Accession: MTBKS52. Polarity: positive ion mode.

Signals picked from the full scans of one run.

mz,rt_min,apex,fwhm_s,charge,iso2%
600.367,14.02,1.2e2,4,-,-
599.365,14.02,1.1e2,6,-,-
617.371,14.02,1.1e2,5,-,-
633.367,14.02,9.1e1,5,-,-
337.257,14.10,1.5e2,4,-,-
355.264,14.10,1.2e2,4,1,-
263.228,14.11,1.8e2,4,-,-
352.303,14.16,2.5e2,5,1,-
374.279,14.17,1.8e2,5,1,-
279.215,14.18,8.7e2,4,-,-
280.223,14.18,2.3e2,3,-,-
374.283,14.18,1.9e2,3,1,-
261.211,14.18,8.3e1,4,-,-
335.133,14.19,3.8e2,5,-,-
337.132,14.19,1.8e2,4,-,-
336.140,14.19,9.3e1,3,-,-
728.427,14.24,2.7e2,6,1,-
384.172,14.24,2.5e2,6,-,-
733.387,14.25,2.4e3,4,1,13
531.363,14.25,1.4e3,7,1,9
711.407,14.25,8.4e2,4,1,13
549.373,14.25,6.8e2,4,1,8
497.275,14.25,3.3e2,4,1,-
739.362,14.25,2.9e2,4,2,-
384.169,14.25,2.6e2,7,-,-
756.459,14.25,2.6e2,3,1,-
728.434,14.25,2.6e2,7,1,-
693.399,14.25,1.6e2,4,-,-
271.074,14.25,1.6e2,4,-,-
741.353,14.25,1.2e2,2,-,-
707.339,14.25,1.1e2,4,-,-
385.169,14.26,1.3e2,7,-,-
693.392,14.29,1.0e2,5,-,-
384.673,14.30,1.2e2,7,-,-
335.241,14.30,1.0e2,4,-,-
813.326,14.31,1.3e2,8,-,-
352.302,14.31,9.5e1,3,-,-
271.183,14.32,1.3e2,6,-,-
767.319,14.32,1.2e2,3,1,56
815.318,14.32,8.1e1,7,-,-
600.367,14.32,3.6e3,4,-,-
616.363,14.32,2.0e2,7,-,-
600.366,14.33,3.9e3,4,-,-
601.372,14.33,2.7e3,3,1,8
583.368,14.33,9.5e2,3,1,15
599.361,14.33,7.4e2,4,-,-
617.370,14.33,5.7e2,4,1,-
565.360,14.33,3.2e2,3,-,-
581.352,14.33,1.9e2,4,1,-
672.370,14.33,1.6e2,4,-,-
673.364,14.33,1.3e2,5,-,-
263.226,14.33,1.1e2,5,-,-
657.310,14.33,8.9e1,3,-,-
597.350,14.33,8.2e1,4,-,-
337.254,14.33,8.0e1,11,-,-
633.365,14.34,4.0e2,5,1,13
383.240,14.35,9.4e1,4,-,-
367.170,14.52,8.4e1,3,-,-
539.149,14.62,1.2e2,8,-,-
270.086,14.65,1.0e2,15,-,-
256.253,14.67,4.7e2,4,1,-
465.229,14.69,4.5e2,19,1,-
659.233,14.69,4.2e2,3,1,-
682.307,14.69,2.3e2,3,1,-
654.278,14.69,2.2e2,4,-,-
637.252,14.70,1.5e3,3,1,10
737.304,14.70,1.2e2,2,-,-
738.323,14.70,8.8e1,4,-,-
447.220,14.71,4.8e2,18,-,-
529.348,14.71,4.0e2,6,1,9
311.242,14.71,1.6e2,14,-,-
497.277,14.71,9.0e1,10,-,-
731.370,14.72,8.1e2,11,1,13
726.413,14.73,2.1e2,9,1,14
541.150,14.75,9.1e1,8,-,-
505.216,14.77,3.2e2,24,1,-
505.220,14.78,3.1e2,12,1,-
673.383,14.82,1.2e2,7,-,-
673.376,14.82,1.2e2,11,1,-
873.443,14.86,1.0e2,4,-,-
282.267,14.91,3.3e2,4,-,-
376.298,15.01,2.3e2,7,1,-
354.316,15.01,1.8e2,6,1,-
336.308,15.02,8.7e1,3,-,-
282.266,15.03,1.0e2,9,-,-
337.149,15.04,3.5e2,4,-,-
339.146,15.04,1.5e2,3,-,-
829.435,15.04,1.4e2,3,1,25
314.261,15.04,1.2e2,16,-,-
508.238,15.04,1.5e2,2,1,-
735.401,15.05,2.7e2,3,1,-
467.242,15.06,9.6e1,31,-,-
336.311,15.07,1.1e2,4,-,-
140.995,15.07,8.7e1,9,-,-
302.964,15.08,1.0e2,24,-,-
313.257,15.09,4.5e2,26,-,-
111.524,15.10,1.6e2,47,-,-
735.404,15.12,2.3e2,4,-,-
508.238,15.12,1.8e2,11,-,-
621.218,15.12,1.4e2,2,-,-
140.996,15.13,9.0e1,19,-,-
308.283,15.14,1.8e2,4,-,-
112.520,15.14,9.8e1,38,-,-
543.165,15.14,9.6e1,26,-,-
112.017,15.15,4.5e2,53,-,-
100.512,15.15,2.2e2,44,-,-
141.984,15.15,1.1e2,42,-,-
541.164,15.17,2.0e2,30,-,-
139.989,15.19,2.4e2,47,-,-
507.231,15.20,6.4e2,31,-,-
111.018,15.21,8.2e2,58,-,-
617.372,15.22,8.8e1,5,1,-
143.962,15.23,1.2e2,54,-,-
184.983,15.24,1.3e2,53,-,-
113.018,15.25,1.0e2,41,-,-
591.213,15.28,5.9e2,4,1,-
829.435,15.28,1.7e2,7,1,-
243.876,15.30,8.3e1,6,-,-
589.198,15.31,3.5e2,4,1,-
559.094,15.35,1.2e2,3,-,-
529.213,15.35,1.1e2,24,-,-
423.285,15.36,1.2e2,3,-,-
441.288,15.36,8.4e1,3,-,-
593.227,15.36,1.6e3,3,1,11
600.364,15.37,9.9e1,3,-,-
617.374,15.38,1.2e2,4,-,-
600.374,15.38,1.1e2,3,1,-
599.364,15.39,9.1e1,4,-,-
529.207,15.42,8.3e1,3,-,-
334.293,15.45,1.7e2,3,-,-
733.387,15.47,1.1e2,8,1,-
617.371,15.64,1.5e2,5,1,18
600.366,15.64,1.9e2,5,1,-
599.365,15.64,1.5e2,6,-,-
184.986,15.65,9.2e1,4,-,-
564.511,15.69,8.9e1,6,-,-
552.510,15.70,8.0e1,9,-,-
571.355,15.72,8.9e1,4,-,-
975.485,15.82,8.4e1,4,-,-
395.197,15.84,2.9e2,4,-,-
397.191,15.84,1.3e2,4,-,-
711.400,15.91,1.5e2,4,-,-
578.519,15.91,9.1e1,30,-,-
937.499,15.95,1.8e2,10,1,28
813.440,15.98,2.3e2,8,1,15
441.285,15.98,8.0e1,15,-,-
284.276,16.02,1.0e3,3,-,-
285.287,16.02,3.0e2,5,-,-
665.340,16.03,1.0e2,2,-,-
600.367,16.04,2.9e2,3,1,12
617.373,16.04,1.7e2,4,1,-
250.170,16.06,1.4e2,3,1,-
367.261,16.07,8.1e2,3,1,-
349.255,16.07,1.8e2,4,1,-
389.243,16.07,1.6e2,3,-,-
332.280,16.07,9.2e1,4,-,-
311.289,16.08,1.4e3,2,1,-
293.271,16.08,3.1e2,4,1,-
310.806,16.08,1.5e2,3,-,-
620.562,16.08,1.1e2,7,-,-
332.276,16.08,1.1e2,3,-,-
310.270,16.08,2.2e3,3,-,-
312.298,16.08,3.0e2,6,-,-
222.141,16.09,1.3e2,4,1,-
592.532,16.13,8.3e1,10,-,-
566.516,16.17,8.2e1,11,-,-
337.310,16.22,5.7e2,3,-,-
336.299,16.23,1.5e3,2,-,-
319.282,16.23,4.9e2,3,1,-
290.198,16.24,1.3e2,4,1,-
580.533,16.28,8.7e1,5,-,-
635.096,16.29,1.0e2,3,-,-
633.100,16.30,2.0e2,3,-,-
607.243,16.36,2.1e2,3,-,-
606.236,16.36,8.5e1,3,-,-
580.533,16.43,8.6e1,27,-,-
793.488,16.48,9.0e1,4,-,-
594.544,16.51,8.3e1,15,-,-
749.478,16.51,1.1e2,5,-,-
813.445,16.51,1.1e2,5,1,-
101.075,16.53,1.3e2,71,-,-
324.309,16.57,2.7e2,3,-,-
661.430,16.57,8.6e1,3,1,-
803.475,16.69,3.5e2,3,1,18
413.236,16.70,1.5e3,3,-,-
391.261,16.70,4.8e2,4,1,-
414.245,16.70,4.4e2,4,1,-
149.024,16.70,1.5e2,3,-,-
393.275,16.73,3.6e2,4,1,-
610.138,16.73,9.1e1,11,-,-
566.524,16.80,8.0e1,17,-,-
536.128,16.92,1.1e2,4,-,-
608.553,16.92,9.4e1,5,-,-
608.553,16.99,8.5e1,2,-,-
957.468,17.01,2.5e2,4,1,-
250.168,17.03,4.0e2,5,-,-
338.279,17.04,2.7e3,2,-,-
407.309,17.04,1.9e2,4,-,-
266.163,17.04,1.9e2,5,-,-
676.619,17.05,3.0e3,3,1,7
